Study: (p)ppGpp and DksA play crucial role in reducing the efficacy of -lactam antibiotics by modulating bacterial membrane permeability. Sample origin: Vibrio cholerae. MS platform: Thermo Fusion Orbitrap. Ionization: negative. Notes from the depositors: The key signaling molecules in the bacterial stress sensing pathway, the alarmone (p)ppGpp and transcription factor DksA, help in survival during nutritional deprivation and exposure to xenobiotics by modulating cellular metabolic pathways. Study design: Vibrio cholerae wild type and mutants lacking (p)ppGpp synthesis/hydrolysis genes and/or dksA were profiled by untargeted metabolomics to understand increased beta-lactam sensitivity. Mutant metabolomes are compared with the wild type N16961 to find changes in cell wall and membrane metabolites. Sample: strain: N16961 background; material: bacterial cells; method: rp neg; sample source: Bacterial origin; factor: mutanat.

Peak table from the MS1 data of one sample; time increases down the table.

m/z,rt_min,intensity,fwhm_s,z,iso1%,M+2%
281.854,5.21,4.2e3,19,-,-,-
90.995,5.24,1.1e4,46,-,-,-
279.857,5.24,7.6e3,232,-,-,-
201.906,5.24,7.1e3,168,-,-,-
324.943,5.24,4.0e3,51,-,-,-
237.908,5.24,3.4e3,25,-,-,-
181.947,5.24,3.2e3,36,-,-,-
217.952,5.24,3.2e3,21,-,-,-
317.007,5.24,3.1e3,14,-,-,-
117.056,5.27,3.3e4,9,-,-,-
750.211,5.27,3.3e4,7,-,-,-
96.969,5.27,3.2e4,156,-,-,-
300.193,5.27,2.3e4,5,-,-,-
783.316,5.27,1.7e4,5,-,-,-
772.193,5.27,1.3e4,5,-,-,-
167.837,5.27,4.4e3,69,-,-,-
375.844,5.27,4.3e3,42,-,-,-
150.999,5.27,4.0e3,42,-,-,-
155.035,5.27,4.0e3,43,-,-,-
216.880,5.27,3.3e3,11,-,-,-
160.842,5.30,3.8e4,9,-,-,-
91.235,5.30,1.0e4,12,-,-,-
285.001,5.30,5.4e3,27,-,-,-
507.876,5.30,4.1e3,58,-,-,-
267.010,5.30,4.0e3,19,-,-,-
437.849,5.30,3.8e3,21,-,-,-
85.029,5.30,3.3e3,34,-,-,-
102.933,5.30,2.8e3,18,-,-,-
76.988,5.30,2.7e3,16,-,-,-
276.055,5.33,9.4e3,7,-,-,-
90.773,5.33,9.3e3,16,-,-,-
790.066,5.33,3.8e3,12,-,-,-
292.909,5.33,3.6e3,9,-,-,-
387.876,5.33,2.8e3,21,-,-,-
90.952,5.33,2.5e3,18,-,-,-
392.868,5.36,6.7e3,115,-,-,-
298.177,5.36,6.1e3,7,-,-,-
196.011,5.36,5.9e3,25,-,-,-
147.970,5.36,5.1e3,48,-,-,-
101.941,5.36,4.9e3,89,-,-,-
460.856,5.36,4.9e3,222,-,-,-
262.912,5.36,4.6e3,30,-,-,-
169.051,5.36,3.9e3,128,-,-,-
565.048,5.36,3.6e3,14,-,-,-
320.865,5.36,3.6e3,25,-,-,-
173.045,5.36,2.9e3,20,-,-,-
403.556,5.39,8.3e3,32,-,-,-
425.569,5.39,5.2e3,11,-,-,-
192.959,5.39,4.5e3,67,-,-,-
365.889,5.39,4.2e3,27,-,-,-
412.899,5.39,4.1e3,18,-,-,-
607.157,5.39,4.0e3,9,-,-,-
146.944,5.39,3.6e3,32,-,-,-
360.971,5.39,3.4e3,25,-,-,-
91.014,5.42,1.8e4,19,-,-,-
177.957,5.42,1.3e4,238,-,-,-
784.320,5.42,6.1e3,11,-,-,-
168.949,5.42,3.7e3,19,-,-,-
385.874,5.42,3.5e3,28,-,-,-
98.956,5.42,3.1e3,12,-,-,-
400.910,5.45,4.5e3,25,-,-,-
233.861,5.45,3.9e3,14,-,-,-
207.976,5.45,3.8e3,62,-,-,-
142.975,5.45,3.2e3,20,-,-,-
100.933,5.48,2.9e4,147,-,-,-
227.104,5.48,1.4e4,7,-,-,-
211.918,5.48,7.6e3,209,-,-,-
367.052,5.48,5.1e3,16,-,-,-
162.940,5.48,5.0e3,78,-,-,-
219.863,5.48,2.7e3,11,-,-,-
91.012,5.51,1.1e4,20,-,-,-
181.051,5.51,9.4e3,5,-,-,-
292.130,5.51,6.1e3,11,-,-,-
191.931,5.51,5.6e3,21,-,-,-
177.040,5.51,4.2e3,21,-,-,-
223.963,5.51,4.1e3,16,-,-,-
222.950,5.51,3.9e3,27,-,-,-
605.888,5.51,3.3e3,12,-,-,-
140.035,5.51,3.0e3,34,-,-,-
748.195,5.54,2.1e4,7,1,38,-
208.937,5.54,8.5e3,28,-,-,-
384.042,5.54,5.6e3,20,-,-,-
143.108,5.54,4.6e3,27,-,-,-
141.019,5.54,3.9e3,44,-,-,-
349.912,5.54,3.8e3,27,-,-,-
297.901,5.54,3.7e3,14,-,-,-
256.822,5.54,3.4e3,16,-,-,-
228.903,5.54,2.9e3,7,-,-,-
159.982,5.54,2.9e3,7,-,-,-
558.055,5.57,2.0e4,9,-,-,-
168.836,5.57,1.6e4,133,-,-,-
112.999,5.57,1.5e4,55,-,-,-
328.188,5.57,1.4e4,7,-,-,-
174.829,5.57,5.4e3,41,-,-,-
169.087,5.57,4.6e3,34,-,-,-
154.933,5.57,3.4e3,23,-,-,-
95.025,5.57,3.2e3,23,-,-,-
118.992,5.57,3.1e3,12,-,-,-
316.989,5.60,2.2e4,5,-,-,-
311.998,5.60,1.8e4,7,-,-,-
